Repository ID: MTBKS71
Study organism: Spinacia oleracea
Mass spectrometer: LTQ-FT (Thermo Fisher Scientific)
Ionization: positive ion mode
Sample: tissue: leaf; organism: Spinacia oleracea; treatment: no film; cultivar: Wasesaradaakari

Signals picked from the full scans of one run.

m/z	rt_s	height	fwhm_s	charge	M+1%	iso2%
541.282	3141	8.9e3	42	-	-	-
1105.724	3141	7.9e3	23	-	-	-
425.294	3141	7.7e3	36	-	-	-
236.184	3143	2.3e4	29	-	-	-
1250.289	3143	1.5e4	93	-	-	-
425.298	3143	8.2e3	23	-	-	-
394.920	3143	8.1e3	25	-	-	-
1256.777	3143	7.4e3	112	-	-	-
1088.642	3145	9.2e3	25	-	-	-
1486.008	3145	7.2e3	95	-	-	-
236.184	3152	2.1e4	12	-	-	-
394.911	3152	8.1e3	29	-	-	-
425.288	3152	7.6e3	17	-	-	-
552.872	3154	1.2e4	54	-	-	-
789.805	3154	1.0e4	31	-	-	-
311.995	3154	8.9e3	18	-	-	-
1382.126	3154	8.1e3	23	-	-	-
350.117	3156	1.2e4	58	-	-	-
691.065	3156	1.1e4	23	-	-	-
607.257	3158	2.5e4	14	1	43	-
554.177	3160	1.4e4	10	1	38	-
614.268	3160	1.0e4	8	-	-	-
732.564	3160	1.0e4	23	-	-	-
615.499	3160	1.0e4	25	-	-	-
552.843	3160	8.7e3	10	-	-	-
541.282	3160	7.5e3	20	-	-	-
811.920	3162	1.3e4	94	-	-	-
236.184	3164	2.1e4	14	-	-	-
956.634	3166	1.7e4	21	1	56	-
583.416	3166	9.1e3	25	1	58	-
585.432	3166	8.6e3	21	-	-	-
963.816	3166	7.8e3	146	-	-	-
691.098	3166	7.7e3	18	-	-	-
614.289	3168	1.2e4	35	-	-	-
601.427	3168	9.4e3	27	-	-	-
460.716	3168	8.3e3	58	-	-	-
1126.692	3170	2.8e4	265	1	22	-
789.789	3174	1.2e4	39	-	-	-
921.414	3174	8.2e3	46	-	-	-
552.857	3176	1.3e4	20	-	-	-
394.900	3176	9.8e3	35	-	-	-
502.599	3176	9.0e3	33	-	-	-
425.278	3176	8.7e3	25	-	-	-
368.576	3176	7.8e3	16	-	-	-
691.073	3178	1.3e4	21	-	-	-
1382.096	3178	8.6e3	35	-	-	-
792.565	3180	1.6e4	18	1	60	-
691.065	3187	1.5e4	22	-	-	-
236.184	3191	1.9e4	16	-	-	-
691.078	3193	1.0e4	13	-	-	-
614.282	3199	1.3e4	36	-	-	-
1225.700	3199	8.5e3	16	1	90	32
552.838	3204	8.6e3	16	-	-	-
502.585	3204	7.4e3	7	-	-	-
309.998	3206	2.4e4	24	-	-	-
1357.800	3206	1.0e4	20	1	83	28
780.564	3206	7.8e3	19	-	-	-
587.469	3208	1.2e4	17	1	42	-
771.504	3208	1.0e4	22	1	53	-
691.032	3210	7.5e3	17	-	-	-
691.054	3212	1.3e4	26	-	-	-
552.846	3212	9.5e3	60	-	-	-
394.893	3212	7.6e3	74	-	-	-
460.705	3212	7.2e3	86	-	-	-
308.001	3214	2.6e4	26	-	-	-
350.117	3214	1.0e4	13	-	-	-
921.394	3214	7.5e3	28	-	-	-
552.836	3215	1.1e4	11	-	-	-
789.765	3215	1.0e4	36	-	-	-
541.282	3215	8.9e3	43	-	-	-
921.382	3215	8.1e3	31	-	-	-
394.888	3215	8.1e3	47	-	-	-
425.262	3215	8.0e3	11	-	-	-
460.700	3215	7.8e3	13	-	-	-
309.998	3217	2.2e4	19	-	-	-
615.406	3221	2.5e4	25	1	42	-
308.001	3227	2.5e4	37	-	-	-
425.267	3227	7.6e3	15	-	-	-
925.274	3227	7.6e3	25	-	-	-
614.295	3229	9.1e3	6	-	-	-
938.288	3229	7.9e3	36	-	-	-
614.266	3233	1.2e4	13	-	-	-
552.842	3233	1.0e4	15	-	-	-
924.274	3233	9.1e3	33	-	-	-
502.584	3233	7.6e3	15	-	-	-
1105.670	3234	1.9e4	39	-	-	-
1382.066	3234	7.8e3	43	-	-	-
614.274	3238	1.2e4	48	-	-	-
502.589	3238	8.1e3	84	-	-	-
583.416	3240	2.8e4	23	1	45	10
565.405	3242	1.3e4	17	-	-	-
601.417	3242	7.7e3	25	-	-	-
309.998	3246	2.6e4	23	-	-	-
811.921	3248	1.0e4	22	-	-	-
394.895	3248	7.9e3	22	-	-	-
614.268	3252	1.1e4	16	-	-	-
311.995	3252	7.8e3	37	-	-	-
691.025	3254	9.1e3	12	-	-	-
1105.616	3254	7.5e3	8	-	-	-
789.745	3254	7.3e3	14	-	-	-
691.048	3256	1.1e4	20	-	-	-
1197.683	3256	8.4e3	32	2	123	-
797.520	3260	1.9e4	32	1	55	14
1385.821	3260	1.1e4	30	1	45	-
1198.686	3260	8.5e3	20	1	36	-
806.580	3262	2.7e4	30	1	48	12
813.494	3262	9.8e3	30	1	54	-
845.591	3266	1.6e4	30	1	53	-
1150.569	3266	1.3e4	30	1	70	94
654.511	3266	7.4e3	26	-	-	-
859.607	3268	3.0e4	26	1	56	18
862.607	3268	2.2e4	24	1	55	19
595.474	3268	8.1e3	20	1	43	-
876.623	3270	1.0e4	24	1	66	-
691.070	3274	1.1e4	23	-	-	-
789.776	3280	8.0e3	15	-	-	-
1146.757	3282	7.2e3	43	-	-	-
309.998	3284	2.1e4	14	-	-	-
996.630	3284	1.1e4	22	1	54	-
747.506	3287	2.2e4	20	1	47	-
931.542	3287	1.5e4	18	-	-	-
909.560	3287	8.2e3	18	1	54	-
979.613	3287	8.0e3	22	1	64	-
993.630	3289	9.1e3	20	1	65	24
614.290	3291	1.1e4	49	-	-	-
691.057	3293	1.2e4	37	-	-	-
940.601	3293	9.7e3	18	1	51	-
1286.592	3295	7.6e3	20	1	67	37
932.545	3295	7.6e3	22	-	-	-
896.774	3297	1.4e4	18	-	-	-
897.777	3297	1.3e4	12	-	-	-
1124.627	3297	1.1e4	36	1	34	-
1488.025	3297	9.5e3	22	1	93	49
879.747	3297	7.3e3	22	1	61	-
614.283	3302	2.9e4	7	-	-	-
552.856	3302	2.5e4	7	-	-	-
789.788	3302	2.2e4	17	-	-	-
921.418	3302	2.0e4	10	-	-	-
1382.091	3302	1.9e4	26	-	-	-
502.600	3302	1.7e4	7	-	-	-
460.717	3302	1.6e4	10	-	-	-
394.906	3302	1.6e4	12	-	-	-
425.271	3302	1.6e4	13	-	-	-
539.596	3302	1.4e4	10	-	-	-
394.896	3302	1.4e4	14	-	-	-
269.801	3302	1.3e4	12	-	-	-
460.709	3302	1.3e4	11	-	-	-
553.263	3302	1.3e4	5	3	118	-
502.590	3302	1.2e4	18	-	-	-
552.846	3302	1.2e4	16	-	-	-
789.772	3302	1.1e4	16	-	-	-
810.362	3302	1.1e4	14	2	93	-
378.030	3302	9.6e3	11	-	-	-
215.841	3302	9.5e3	14	-	-	-
215.842	3302	9.3e3	14	-	-	-
215.844	3302	9.2e3	10	-	-	-
810.446	3302	9.0e3	14	2	82	-
359.747	3302	8.1e3	15	-	-	-
539.613	3302	7.8e3	10	-	-	-
608.272	3302	7.7e3	7	-	-	-
381.036	3302	7.5e3	11	-	-	-
691.082	3304	3.1e4	7	-	-	-
1105.700	3304	2.3e4	7	-	-	-
534.938	3304	2.1e4	7	3	66	-
625.277	3304	1.8e4	12	-	-	-
425.288	3304	1.7e4	5	-	-	-
1382.115	3304	1.6e4	18	-	-	-
359.736	3304	1.3e4	14	-	-	-
539.590	3304	1.3e4	14	-	-	-
615.405	3304	1.2e4	8	-	-	-
1114.558	3304	1.2e4	7	-	-	-
269.804	3304	1.1e4	10	-	-	-
1080.221	3304	1.1e4	8	3	238	-
359.729	3304	1.1e4	14	-	-	-
269.799	3304	9.9e3	18	-	-	-
570.327	3304	9.7e3	10	2	71	-
359.740	3304	9.6e3	14	-	-	-
540.935	3304	9.1e3	7	3	128	-
607.267	3304	8.9e3	7	-	-	-
313.992	3304	8.7e3	8	-	-	-
843.456	3304	8.6e3	7	-	-	-
539.605	3304	7.9e3	14	-	-	-
1116.062	3304	7.6e3	12	-	-	-
215.840	3304	7.5e3	12	-	-	-
614.269	3306	2.0e4	14	-	-	-
1450.815	3306	1.3e4	21	1	98	52
921.381	3306	1.3e4	12	-	-	-
1105.648	3306	1.3e4	12	-	-	-
394.890	3306	1.1e4	8	-	-	-
810.448	3306	9.1e3	33	2	81	-
691.042	3307	2.3e4	10	-	-	-
552.836	3307	1.9e4	9	-	-	-
789.759	3307	1.7e4	9	-	-	-
502.580	3307	1.4e4	9	-	-	-
425.262	3307	1.4e4	12	-	-	-
1382.039	3307	1.2e4	14	-	-	-
460.700	3307	1.2e4	18	-	-	-
265.954	3307	1.2e4	10	-	-	-
368.561	3307	9.2e3	12	-	-	-
269.806	3307	8.4e3	16	-	-	-
